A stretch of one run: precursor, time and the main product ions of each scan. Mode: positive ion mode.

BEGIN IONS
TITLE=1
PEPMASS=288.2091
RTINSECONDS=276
158.0624 147
159.0708 999
160.0730 136
162.0578 329
172.0785 310
175.0652 736
176.0697 144
186.0904 379
188.0737 225
286.1830 285
END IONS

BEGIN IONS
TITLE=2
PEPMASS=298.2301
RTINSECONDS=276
158.0609 56
159.0700 999
160.0744 141
172.0781 994
173.0838 259
184.0784 130
186.0943 105
198.0932 89
210.0941 62
296.2020 266
END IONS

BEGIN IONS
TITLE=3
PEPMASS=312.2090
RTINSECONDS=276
159.0697 838
162.0575 377
172.0784 400
174.0574 169
175.0645 256
184.0780 999
185.0823 635
186.0865 188
188.0723 192
198.0918 380
END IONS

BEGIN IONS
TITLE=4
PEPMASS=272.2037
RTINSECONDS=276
146.0634 102
159.0682 999
172.0790 440
173.0812 154
175.0647 451
184.0800 844
185.0835 512
186.0589 708
188.0684 126
270.1862 893
END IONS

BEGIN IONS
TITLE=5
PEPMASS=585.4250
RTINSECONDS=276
159.0673 52
172.0725 29
288.1976 405
289.2023 66
296.2025 180
297.2033 26
298.2178 999
299.2232 211
300.1953 84
314.2129 25
END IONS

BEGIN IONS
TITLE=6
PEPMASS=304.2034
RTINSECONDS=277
147.0684 153
159.0633 158
162.0556 239
163.0762 153
175.0652 999
176.0689 147
188.0718 308
203.0579 161
286.1807 158
302.1939 490
END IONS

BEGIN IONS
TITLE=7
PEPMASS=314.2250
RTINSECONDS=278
158.0609 207
159.0697 999
160.0749 170
162.0582 253
172.0774 438
173.0824 172
175.0636 222
184.0764 345
188.0715 183
198.0919 160
END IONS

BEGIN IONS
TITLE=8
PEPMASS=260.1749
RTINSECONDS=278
146.0619 233
147.0658 103
159.0688 95
175.0622 999
176.0676 98
186.0519 170
187.0593 106
188.0746 154
202.0877 151
258.1538 185
END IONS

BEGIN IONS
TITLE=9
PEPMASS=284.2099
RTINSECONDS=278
146.0599 167
159.0698 141
174.0563 114
175.0647 777
176.0734 66
184.0776 167
185.0828 73
186.0578 999
188.0723 275
201.0783 130
END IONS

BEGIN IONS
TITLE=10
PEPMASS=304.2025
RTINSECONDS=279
147.0691 108
159.0730 161
162.0585 117
175.0643 999
176.0681 150
178.0516 172
188.0712 192
200.0654 138
202.0756 117
302.1975 197
END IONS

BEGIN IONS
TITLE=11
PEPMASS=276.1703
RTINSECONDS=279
99.0817 68
146.0594 177
147.0724 76
148.0740 60
174.0548 88
175.0637 999
176.0629 170
202.0856 172
216.1014 147
274.1816 360
END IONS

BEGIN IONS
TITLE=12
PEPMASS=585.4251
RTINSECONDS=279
172.0800 42
270.1826 38
286.1756 32
288.1987 155
289.2000 43
296.2018 114
298.2169 999
299.2217 139
300.2024 68
314.2122 51
END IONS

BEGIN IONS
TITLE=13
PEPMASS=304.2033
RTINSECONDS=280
146.0589 87
147.0706 100
159.0716 99
172.0760 122
174.0545 62
175.0644 999
176.0652 169
188.0717 179
202.0882 173
302.1989 213
END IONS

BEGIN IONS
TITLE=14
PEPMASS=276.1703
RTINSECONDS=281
121.0260 70
146.0623 122
147.0749 117
159.0733 80
175.0619 999
176.0666 115
177.0662 135
188.0724 150
203.0883 70
274.1761 502
END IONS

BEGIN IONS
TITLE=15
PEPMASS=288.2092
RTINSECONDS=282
146.0603 102
147.0689 150
175.0633 999
176.0666 130
186.0559 555
187.0566 73
188.0708 321
189.0763 89
202.0861 66
286.1835 714
END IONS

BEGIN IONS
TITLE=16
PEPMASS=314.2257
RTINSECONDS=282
158.0632 200
159.0696 999
160.0763 196
162.0559 249
172.0767 560
175.0626 221
184.0765 408
185.0834 190
186.0907 172
296.2021 188
END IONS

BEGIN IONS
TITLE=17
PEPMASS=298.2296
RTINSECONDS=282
159.0697 999
160.0754 144
172.0778 722
173.0825 155
183.0697 76
184.0768 109
186.0916 113
198.0930 86
210.0930 123
296.2019 480
END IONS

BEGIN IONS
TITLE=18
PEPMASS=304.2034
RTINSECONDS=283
146.0610 70
147.0658 62
159.0686 142
160.0756 47
175.0635 999
176.0689 75
188.0687 106
189.0769 63
202.0861 106
302.2094 208
END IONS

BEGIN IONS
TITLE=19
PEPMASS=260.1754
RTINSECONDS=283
118.0781 118
147.0594 133
158.0558 130
175.0659 999
176.0615 237
186.0573 267
187.0590 226
188.0716 229
189.0801 144
258.1481 233
END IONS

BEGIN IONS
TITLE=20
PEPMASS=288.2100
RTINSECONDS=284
146.0614 120
147.0695 216
175.0656 999
176.0688 168
186.0573 362
187.0608 40
188.0730 411
189.0784 97
202.0884 55
286.1840 443
END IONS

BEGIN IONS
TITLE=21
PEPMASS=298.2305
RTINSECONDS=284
158.0614 56
159.0699 999
160.0745 199
172.0779 962
173.0823 218
184.0780 82
186.0923 121
198.0922 73
210.0919 65
296.2016 200
END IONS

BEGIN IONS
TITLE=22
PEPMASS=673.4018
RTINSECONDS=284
169.0528 188
211.1306 176
315.1085 999
316.1062 158
333.1202 256
357.1930 340
381.2619 903
503.2451 346
504.2425 191
527.3218 483
END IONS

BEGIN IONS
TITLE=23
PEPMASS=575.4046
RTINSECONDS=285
286.1823 213
287.1872 35
288.1985 999
289.2011 135
END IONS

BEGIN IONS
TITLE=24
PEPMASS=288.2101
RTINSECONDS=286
146.0619 150
147.0702 181
175.0662 999
176.0695 167
186.0577 548
187.0592 77
188.0727 431
189.0779 89
202.0878 55
286.1848 689
END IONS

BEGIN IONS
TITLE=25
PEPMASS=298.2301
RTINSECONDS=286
158.0614 97
159.0704 999
160.0747 137
172.0777 858
173.0817 197
175.0635 138
184.0773 108
186.0900 160
210.0926 106
296.2034 241
END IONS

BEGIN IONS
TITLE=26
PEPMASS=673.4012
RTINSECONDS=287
211.1337 775
315.1100 992
316.1156 178
357.1949 256
381.2622 999
382.2708 295
503.2450 350
527.3141 405
569.3226 136
655.9619 136
END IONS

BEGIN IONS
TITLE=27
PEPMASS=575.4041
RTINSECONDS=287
286.1821 444
287.1889 96
288.1978 999
289.2013 185
314.2138 43
END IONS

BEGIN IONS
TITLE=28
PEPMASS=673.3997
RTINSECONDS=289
169.0487 143
211.1402 93
286.1919 100
315.1056 824
333.1177 189
357.1917 110
381.2652 999
382.2645 177
503.2459 404
527.3186 267
END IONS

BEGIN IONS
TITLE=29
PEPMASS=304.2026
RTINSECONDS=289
147.0670 137
159.0679 131
174.0573 73
175.0642 999
176.0707 76
186.0866 74
188.0761 94
189.0813 79
202.0893 233
302.2127 387
END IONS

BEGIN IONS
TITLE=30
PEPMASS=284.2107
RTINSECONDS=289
146.0623 100
159.0676 38
174.0549 55
175.0639 257
184.0800 29
186.0577 999
188.0718 128
189.0777 41
200.0724 65
202.0887 76
END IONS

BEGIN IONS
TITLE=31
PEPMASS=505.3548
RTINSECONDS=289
83.0521 100
87.0429 74
93.0725 74
111.0792 94
153.1306 999
171.1388 518
172.1363 89
189.1488 77
314.2250 74
316.2054 89
END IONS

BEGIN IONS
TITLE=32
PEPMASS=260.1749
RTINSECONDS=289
146.0567 204
147.0730 176
159.0645 307
160.0820 108
162.0639 176
175.0634 999
186.0606 199
188.0733 619
200.1030 114
258.1455 278
END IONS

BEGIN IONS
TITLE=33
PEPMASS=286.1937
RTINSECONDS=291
146.0619 97
147.0687 63
174.0560 58
175.0647 410
186.0576 999
187.0597 117
188.0715 170
200.0729 52
201.0795 60
202.0875 61
END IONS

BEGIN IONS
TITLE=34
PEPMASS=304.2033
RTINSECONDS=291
146.0624 152
147.0667 117
159.0657 116
174.0567 82
175.0638 999
176.0685 326
186.0960 102
188.0732 111
202.0860 196
302.2115 523
END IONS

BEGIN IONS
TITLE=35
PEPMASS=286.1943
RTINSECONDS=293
146.0621 83
147.0682 53
174.0562 44
175.0648 293
186.0575 999
187.0598 102
188.0723 140
200.0712 56
201.0789 50
202.0878 60
END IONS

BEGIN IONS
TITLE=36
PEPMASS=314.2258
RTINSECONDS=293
146.0618 231
159.0697 616
162.0565 200
172.0776 398
174.0586 305
175.0641 999
184.0777 242
188.0720 538
198.0942 302
312.2305 408
END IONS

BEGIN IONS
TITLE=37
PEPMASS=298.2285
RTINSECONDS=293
159.0684 999
160.0750 212
172.0780 375
184.0770 471
185.0811 294
196.0798 173
198.0878 169
210.0928 346
211.0978 231
296.2053 661
END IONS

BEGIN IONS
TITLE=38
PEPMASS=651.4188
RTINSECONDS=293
97.0676 58
135.1175 228
153.0560 52
153.1292 999
154.1332 87
171.1398 805
172.1430 86
189.1501 92
239.0934 108
275.1127 90
END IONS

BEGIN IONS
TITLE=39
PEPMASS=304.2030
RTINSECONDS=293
146.0618 111
159.0673 160
162.0530 89
175.0652 999
176.0702 167
186.0909 95
188.0690 151
202.0885 135
214.0845 116
302.2123 719
END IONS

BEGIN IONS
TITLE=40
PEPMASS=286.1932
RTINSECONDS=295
146.0622 83
174.0564 60
175.0647 315
176.0688 40
186.0580 999
187.0602 122
188.0721 151
200.0726 67
201.0817 35
202.0889 66
END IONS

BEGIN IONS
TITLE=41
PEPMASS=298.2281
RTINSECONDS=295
159.0681 743
168.0829 200
172.0772 465
183.0696 196
184.0777 999
185.0833 784
186.0878 271
198.0918 212
210.0941 234
296.2026 649
END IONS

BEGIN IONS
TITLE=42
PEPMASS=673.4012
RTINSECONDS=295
169.0490 108
211.1299 126
286.1821 210
315.1058 549
333.1275 224
357.1824 149
381.2641 999
382.2641 217
503.2451 352
527.3184 338
END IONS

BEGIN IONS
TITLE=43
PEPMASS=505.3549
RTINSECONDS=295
69.0705 74
97.0659 72
109.0997 68
111.0857 61
115.0780 108
135.1233 102
153.1295 999
154.1320 195
171.1387 539
172.1411 320
END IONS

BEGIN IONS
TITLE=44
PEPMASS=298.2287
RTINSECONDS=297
159.0694 764
168.0822 184
172.0778 431
173.0809 98
184.0771 999
185.0847 498
186.0926 215
198.0913 80
210.0918 75
296.2046 155
END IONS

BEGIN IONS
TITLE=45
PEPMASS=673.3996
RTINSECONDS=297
211.1306 212
315.1069 987
316.1084 152
357.1912 181
381.2619 999
382.2682 311
503.2453 505
527.3170 384
528.3190 139
537.2267 172
END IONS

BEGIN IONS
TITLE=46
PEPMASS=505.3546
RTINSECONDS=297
85.0270 84
97.0619 163
109.1063 109
135.1189 252
136.1207 106
153.1281 999
154.1329 158
171.1375 656
184.1331 131
379.7769 96
END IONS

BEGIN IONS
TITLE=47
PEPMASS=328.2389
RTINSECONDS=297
158.0600 222
159.0702 999
172.0776 488
175.0643 688
176.0713 428
184.0767 514
188.0723 450
200.0751 225
202.0914 279
216.1042 241
END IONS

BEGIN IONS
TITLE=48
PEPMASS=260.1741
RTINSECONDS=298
147.0640 228
159.0641 278
163.0553 215
170.0553 228
172.0776 202
174.0516 310
175.0659 999
177.0692 240
188.0699 386
214.0893 247
END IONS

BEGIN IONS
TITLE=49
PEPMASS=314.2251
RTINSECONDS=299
146.0616 317
159.0691 226
174.0560 177
175.0644 999
176.0696 170
184.0757 175
186.0588 158
188.0726 555
198.0913 196
312.2285 197
END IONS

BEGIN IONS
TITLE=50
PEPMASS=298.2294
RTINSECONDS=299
159.0696 837
160.0737 139
168.0814 169
172.0773 454
173.0831 112
184.0775 999
185.0836 616
186.0907 184
198.0924 87
214.1244 40
END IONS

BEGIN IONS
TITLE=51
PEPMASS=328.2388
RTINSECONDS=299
158.0634 386
159.0682 999
160.0789 446
172.0774 478
174.0588 389
175.0628 532
176.0702 293
188.0688 281
224.1080 311
310.2274 332
END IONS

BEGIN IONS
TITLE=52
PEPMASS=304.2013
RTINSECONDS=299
147.0667 77
160.0739 129
161.0760 84
172.0765 85
173.0764 90
174.0631 77
175.0653 583
188.0735 182
301.2367 999
302.2316 669
END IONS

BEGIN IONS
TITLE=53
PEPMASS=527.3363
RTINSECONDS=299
127.0380 114
169.0497 138
183.0963 99
197.0755 102
211.1284 332
281.1456 141
300.2926 108
357.1922 999
381.2632 538
382.2681 392
END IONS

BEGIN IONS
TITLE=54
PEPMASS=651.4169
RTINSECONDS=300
101.0581 102
153.0557 107
153.1293 857
171.1396 999
189.1539 334
193.0872 99
239.0922 105
260.1561 96
275.1078 136
337.2050 119
END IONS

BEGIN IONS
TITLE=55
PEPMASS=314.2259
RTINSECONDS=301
146.0627 347
147.0687 166
159.0698 535
172.0764 249
174.0565 189
175.0642 999
184.0769 159
188.0722 510
189.0769 175
312.2310 401
END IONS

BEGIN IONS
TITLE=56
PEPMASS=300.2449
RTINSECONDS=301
159.0701 310
160.0745 48
168.0813 40
172.0773 164
173.0815 40
184.0774 255
185.0840 166
186.0894 79
198.0932 35
298.2194 999
END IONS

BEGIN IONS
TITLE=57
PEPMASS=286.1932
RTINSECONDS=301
146.0624 71
147.0680 89
174.0578 72
175.0644 431
176.0701 65
186.0570 999
187.0585 121
188.0728 200
200.0745 90
201.0782 58
END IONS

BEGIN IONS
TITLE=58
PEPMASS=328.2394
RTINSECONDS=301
146.0571 367
158.0619 300
159.0696 999
160.0719 664
162.0548 304
172.0761 858
175.0627 607
188.0738 343
200.0709 332
326.2157 335
END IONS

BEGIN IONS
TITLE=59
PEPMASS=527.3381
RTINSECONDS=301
169.0508 97
187.0679 189
211.1308 743
212.1392 97
260.1716 94
305.1168 143
357.1879 714
358.1911 94
381.2638 999
382.2620 182
END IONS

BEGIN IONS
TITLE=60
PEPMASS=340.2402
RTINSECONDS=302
159.0679 999
172.0755 643
184.0784 500
185.0824 435
196.0786 415
198.0945 986
212.1095 383
226.1246 383
238.1236 571
252.1418 454
END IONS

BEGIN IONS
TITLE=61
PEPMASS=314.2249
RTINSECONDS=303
146.0632 336
159.0702 976
162.0580 264
172.0784 392
175.0648 999
184.0771 393
186.0865 292
188.0731 658
198.0934 333
312.2260 405
END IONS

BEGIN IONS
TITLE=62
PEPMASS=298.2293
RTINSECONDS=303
159.0707 581
160.0770 80
168.0814 132
172.0781 403
173.0847 78
184.0777 999
185.0849 718
186.0905 253
198.0930 99
200.1052 25
END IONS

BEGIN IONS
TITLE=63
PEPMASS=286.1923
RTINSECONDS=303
146.0636 138
147.0673 67
174.0572 56
175.0637 459
186.0580 999
187.0609 90
188.0707 118
200.0717 57
201.0805 66
202.0886 63
END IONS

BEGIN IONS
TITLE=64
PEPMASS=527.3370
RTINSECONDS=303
169.0429 92
187.0595 98
211.1316 669
212.1354 123
227.0188 72
305.1253 76
357.1905 999
358.1970 165
381.2629 872
382.2670 193
END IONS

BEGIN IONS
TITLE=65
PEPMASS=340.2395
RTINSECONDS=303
158.0643 482
159.0690 999
162.0538 535
172.0831 476
184.0784 599
186.0582 482
196.0769 558
198.0943 482
214.0864 558
238.1219 452
END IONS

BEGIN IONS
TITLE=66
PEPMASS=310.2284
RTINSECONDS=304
146.0638 321
159.0679 999
172.0795 557
175.0620 740
184.0739 771
185.0800 259
186.0621 713
188.0712 646
198.0889 477
201.0871 334
END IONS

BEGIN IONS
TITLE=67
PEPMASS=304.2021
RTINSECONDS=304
159.0701 62
160.0722 79
172.0749 113
173.0811 93
175.0641 244
188.0771 165
214.0862 119
215.0924 81
301.2373 999
302.2315 347
END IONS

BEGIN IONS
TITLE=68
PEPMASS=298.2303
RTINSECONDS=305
159.0706 689
160.0741 88
168.0834 149
172.0785 508
173.0840 83
184.0781 999
185.0847 726
186.0924 258
198.0934 90
199.0966 37
END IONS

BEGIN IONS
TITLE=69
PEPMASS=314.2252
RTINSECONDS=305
146.0615 225
159.0689 999
162.0556 231
172.0773 267
175.0644 624
184.0775 235
186.0870 259
188.0724 290
198.0943 385
312.1989 252
END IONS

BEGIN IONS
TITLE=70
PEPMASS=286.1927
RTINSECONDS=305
146.0605 68
147.0655 67
174.0545 58
175.0648 371
176.0728 64
186.0570 999
187.0586 100
188.0730 262
200.0733 75
201.0785 74
END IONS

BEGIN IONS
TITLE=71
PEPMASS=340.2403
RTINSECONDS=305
158.0655 340
172.0766 553
183.0733 361
184.0757 999
185.0828 319
186.0607 506
196.0775 833
198.0935 706
210.0934 255
224.1052 255
END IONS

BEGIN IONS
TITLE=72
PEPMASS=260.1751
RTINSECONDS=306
133.0564 104
146.0631 234
147.0676 169
148.0820 92
173.0777 100
175.0639 999
176.0647 192
188.0718 92
202.1641 92
258.1497 230
END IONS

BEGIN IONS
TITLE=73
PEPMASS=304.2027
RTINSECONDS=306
147.0707 52
159.0678 110
160.0724 237
161.0786 64
172.0759 60
173.0814 128
175.0641 183
187.1016 51
301.2375 999
302.2366 388
END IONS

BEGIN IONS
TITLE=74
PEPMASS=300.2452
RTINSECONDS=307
159.0701 672
160.0728 89
168.0819 55
172.0780 355
173.0825 74
184.0775 352
185.0840 268
186.0891 117
198.0954 26
298.2192 999
END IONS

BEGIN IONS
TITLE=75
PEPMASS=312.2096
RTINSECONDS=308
146.0603 188
159.0715 107
162.0594 105
172.0749 161
174.0573 188
175.0638 999
176.0747 91
186.0572 269
188.0718 418
198.0913 102
END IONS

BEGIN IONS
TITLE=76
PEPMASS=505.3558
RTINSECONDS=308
95.0878 35
97.0658 67
107.0882 44
111.1179 56
135.1190 165
136.1240 26
153.1291 999
154.1339 60
171.1408 420
172.1423 39
END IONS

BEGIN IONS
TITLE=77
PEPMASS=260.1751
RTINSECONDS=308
105.0437 144
146.0598 365
147.0675 269
159.0273 139
162.0639 168
172.0811 178
175.0648 999
188.0720 187
228.1244 207
258.1525 245
END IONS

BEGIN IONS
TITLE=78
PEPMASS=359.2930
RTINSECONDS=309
69.0719 155
83.0871 123
93.0751 155
95.0865 248
97.0692 137
107.0853 155
135.1204 324
153.1288 999
154.1384 118
171.1373 248
END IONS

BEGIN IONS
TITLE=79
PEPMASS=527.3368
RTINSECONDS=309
169.0541 94
170.0555 53
177.0075 41
211.1306 594
212.1374 60
357.1902 763
358.1913 107
381.2646 999
382.2654 146
414.3549 40
END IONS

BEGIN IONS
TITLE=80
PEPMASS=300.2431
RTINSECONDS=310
159.0700 950
160.0741 73
172.0786 781
173.0862 89
184.0777 529
185.0840 420
186.0871 175
201.0781 76
242.1545 100
298.2188 999
END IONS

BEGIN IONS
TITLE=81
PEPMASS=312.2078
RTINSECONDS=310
146.0626 183
147.0686 123
159.0697 123
162.0576 136
174.0565 151
175.0633 999
186.0562 266
188.0726 648
199.0717 129
212.0815 114
END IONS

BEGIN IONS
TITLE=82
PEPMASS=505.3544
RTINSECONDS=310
95.0874 29
97.0661 63
107.0872 49
111.1175 52
115.0764 25
135.1184 239
153.1282 999
154.1330 69
171.1406 438
172.1401 35
END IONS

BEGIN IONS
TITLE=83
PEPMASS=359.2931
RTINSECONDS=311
67.0568 86
83.0871 97
93.0664 113
95.0856 92
107.0867 220
111.1132 113
115.0781 88
135.1177 288
136.1230 195
153.1261 999
END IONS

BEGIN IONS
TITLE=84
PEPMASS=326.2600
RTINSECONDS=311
159.0697 460
160.0754 176
172.0757 781
173.0831 149
184.0771 295
185.0834 102
186.0903 90
198.0936 462
199.0946 121
324.2327 999
END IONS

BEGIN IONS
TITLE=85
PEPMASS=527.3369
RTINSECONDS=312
153.1350 58
179.1509 66
185.0946 61
211.1303 708
273.1774 68
313.0995 59
357.1870 999
358.2052 63
381.2626 988
382.2625 256
END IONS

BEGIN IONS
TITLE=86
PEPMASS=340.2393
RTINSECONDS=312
158.0616 185
159.0684 999
160.0763 220
172.0778 462
173.0862 140
184.0789 262
188.0685 137
196.0777 179
198.0924 308
324.2324 217
END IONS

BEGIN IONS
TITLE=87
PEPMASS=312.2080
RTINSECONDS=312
146.0627 504
159.0730 201
162.0560 112
175.0621 999
176.0674 106
186.0622 220
188.0718 264
189.0778 276
199.0662 102
200.0747 149
END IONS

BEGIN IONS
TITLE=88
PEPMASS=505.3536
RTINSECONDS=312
93.0729 58
97.0675 70
111.1150 56
135.1185 334
136.1203 54
153.1292 999
154.1302 180
171.1397 647
172.1453 50
189.1489 46
END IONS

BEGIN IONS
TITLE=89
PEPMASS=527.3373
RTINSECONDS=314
187.0613 123
211.1338 720
212.1326 87
313.0996 86
323.1349 64
357.1907 999
358.2004 135
381.2616 864
382.2643 233
383.2615 66
END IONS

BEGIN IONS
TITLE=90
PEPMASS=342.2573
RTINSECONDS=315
159.0694 999
162.0552 338
172.0777 612
176.0740 179
184.0751 258
185.0784 204
186.0920 219
198.0939 436
324.2352 257
340.2269 649
END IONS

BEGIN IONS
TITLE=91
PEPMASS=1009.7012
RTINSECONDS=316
135.1181 80
153.1294 599
171.1411 999
172.1441 88
189.1512 427
239.0941 61
257.1020 51
293.1248 140
341.2716 119
359.2823 165
END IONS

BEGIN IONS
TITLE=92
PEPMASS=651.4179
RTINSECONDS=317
85.0306 88
97.0619 81
129.0549 140
135.1186 231
153.1285 999
171.1382 701
172.1396 175
239.0984 254
257.0983 115
293.1128 108
END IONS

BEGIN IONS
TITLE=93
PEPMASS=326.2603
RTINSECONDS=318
145.0493 90
159.0702 470
160.0730 123
172.0772 999
173.0841 198
184.0774 198
185.0845 133
186.0911 142
198.0909 498
324.2336 991
END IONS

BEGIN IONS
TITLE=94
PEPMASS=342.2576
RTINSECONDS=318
159.0711 999
162.0574 194
172.0776 599
175.0651 375
176.0730 161
186.0896 388
198.0927 194
244.1294 180
324.2349 412
340.2283 396
END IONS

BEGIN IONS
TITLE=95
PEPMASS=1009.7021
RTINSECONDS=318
135.1179 88
153.1289 720
154.1295 71
171.1399 999
172.1435 71
189.1495 383
257.1044 74
293.1213 131
341.2704 105
359.2782 151
END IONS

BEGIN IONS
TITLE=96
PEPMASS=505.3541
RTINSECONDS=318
97.0659 41
107.0857 46
109.1051 31
111.1182 57
135.1187 214
153.1287 999
154.1339 52
171.1383 420
172.1444 35
END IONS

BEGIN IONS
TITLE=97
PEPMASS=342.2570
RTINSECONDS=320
159.0702 999
162.0562 271
172.0762 712
175.0624 186
183.0688 184
186.0932 345
198.0920 208
200.1058 222
216.1021 208
324.2344 541
END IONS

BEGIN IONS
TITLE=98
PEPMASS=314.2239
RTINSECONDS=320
146.0594 126
170.0998 142
175.0644 999
176.0700 170
186.0589 308
188.0700 278
200.0758 91
214.0917 123
296.2070 94
312.2048 205
END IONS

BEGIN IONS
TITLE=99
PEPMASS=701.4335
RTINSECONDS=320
169.0475 139
211.1306 133
315.1067 999
316.1055 122
333.1202 152
409.2909 733
410.2905 177
503.2494 228
504.2451 152
555.3468 262
END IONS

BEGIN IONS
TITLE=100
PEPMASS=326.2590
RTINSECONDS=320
159.0711 386
168.0744 278
172.0753 999
175.0639 329
184.0732 430
188.0719 341
190.0423 228
198.0931 240
200.0988 240
324.2366 860
END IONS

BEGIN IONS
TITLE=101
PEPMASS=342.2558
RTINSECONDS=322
158.0581 266
159.0686 999
160.0751 105
162.0571 243
172.0767 457
175.0637 234
186.0916 234
188.0716 122
198.0922 106
324.2318 297
END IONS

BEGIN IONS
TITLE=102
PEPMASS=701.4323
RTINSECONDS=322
239.1632 76
315.1065 475
316.1160 82
333.1158 220
409.2950 999
410.2988 159
503.2477 118
531.2736 102
555.3506 206
556.3523 119
END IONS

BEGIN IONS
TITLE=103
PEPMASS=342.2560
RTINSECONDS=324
159.0704 999
160.0728 368
172.0760 472
173.0837 261
175.0635 451
176.0726 264
186.0927 495
188.0722 470
200.1097 294
324.2334 714
END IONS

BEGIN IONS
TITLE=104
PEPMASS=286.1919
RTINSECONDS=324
146.0598 288
147.0634 94
162.0579 99
175.0642 521
184.0727 109
186.0559 999
187.0587 170
188.0697 266
189.0788 127
200.0805 106
END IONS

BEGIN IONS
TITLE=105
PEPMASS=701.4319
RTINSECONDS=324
169.0488 185
211.1283 243
315.1041 725
316.1070 202
333.1117 169
357.1889 206
409.2979 999
503.2531 177
531.2760 165
555.3531 375
END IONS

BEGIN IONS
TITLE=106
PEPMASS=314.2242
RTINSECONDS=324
132.0437 151
146.0628 467
175.0645 999
176.0717 219
184.0768 212
186.0554 620
188.0695 794
189.0721 186
202.0875 146
312.2032 488
END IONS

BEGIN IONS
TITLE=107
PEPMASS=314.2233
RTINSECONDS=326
146.0644 378
174.0539 315
175.0642 999
176.0680 181
186.0550 970
187.0620 184
188.0713 544
189.0770 200
202.0841 221
312.2080 195
END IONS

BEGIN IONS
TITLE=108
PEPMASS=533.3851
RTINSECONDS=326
95.0867 309
97.0726 214
111.1196 211
135.1178 454
137.1364 676
153.1289 999
155.1450 211
161.1354 441
171.1389 364
179.1429 531
END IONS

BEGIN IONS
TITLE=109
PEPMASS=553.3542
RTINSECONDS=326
95.0444 123
187.0596 155
211.1331 520
212.1414 120
224.1086 130
357.1900 999
358.1927 214
407.2796 644
408.2751 447
439.2267 123
END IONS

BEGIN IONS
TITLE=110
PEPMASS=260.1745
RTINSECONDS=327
146.0677 147
147.0676 189
148.0742 163
162.0559 116
162.1290 147
163.0636 147
175.0647 999
176.0627 331
177.0752 242
186.0872 131
END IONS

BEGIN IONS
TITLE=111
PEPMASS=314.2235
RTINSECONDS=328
146.0610 288
147.0676 181
175.0634 782
176.0709 183
186.0565 999
187.0623 162
188.0735 367
189.0731 156
202.0887 272
312.1929 351
END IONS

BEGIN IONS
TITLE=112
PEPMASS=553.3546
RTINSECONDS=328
83.0868 69
211.1329 417
263.8911 92
357.1883 757
358.2051 94
381.1812 73
407.2796 999
408.2820 236
409.1733 71
409.2769 88
END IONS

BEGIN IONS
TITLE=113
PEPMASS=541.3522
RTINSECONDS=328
198.0969 192
211.1384 179
225.1431 477
260.1562 188
277.1733 183
286.1788 206
335.0548 215
357.1945 293
371.2060 312
395.2759 999
END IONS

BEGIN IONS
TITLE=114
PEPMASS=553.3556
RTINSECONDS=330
175.1202 73
211.1286 656
212.1342 115
237.1525 96
357.1889 519
358.1863 136
359.1864 75
407.2739 999
408.2785 199
409.1655 76
END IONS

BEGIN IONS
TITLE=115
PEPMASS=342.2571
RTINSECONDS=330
158.0597 208
159.0710 272
172.0757 375
174.0556 218
175.0608 999
176.0684 269
186.0572 516
188.0723 858
189.0725 298
340.2360 547
END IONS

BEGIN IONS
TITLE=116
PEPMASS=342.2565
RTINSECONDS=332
146.0615 439
159.0665 425
162.0651 333
175.0650 589
176.0715 483
186.0546 391
188.0680 652
189.0765 627
198.0939 666
340.2288 999
END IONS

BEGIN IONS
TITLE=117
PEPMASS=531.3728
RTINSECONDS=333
81.0713 123
95.0858 160
135.1185 387
137.1342 360
153.1294 999
161.1344 573
171.1380 572
172.1449 147
179.1446 455
197.1574 130
END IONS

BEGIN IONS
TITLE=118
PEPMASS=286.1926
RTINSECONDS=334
159.0734 95
175.0625 682
176.0667 188
186.0553 999
187.0586 115
188.0715 590
189.0770 107
201.0780 181
202.0873 137
284.3177 96
END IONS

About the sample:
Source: Pseudomonas aeruginosa
MS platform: microTOF LC
Extract: ethyl acetate/methanol
Genotype: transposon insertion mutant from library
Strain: PA14
Dataset: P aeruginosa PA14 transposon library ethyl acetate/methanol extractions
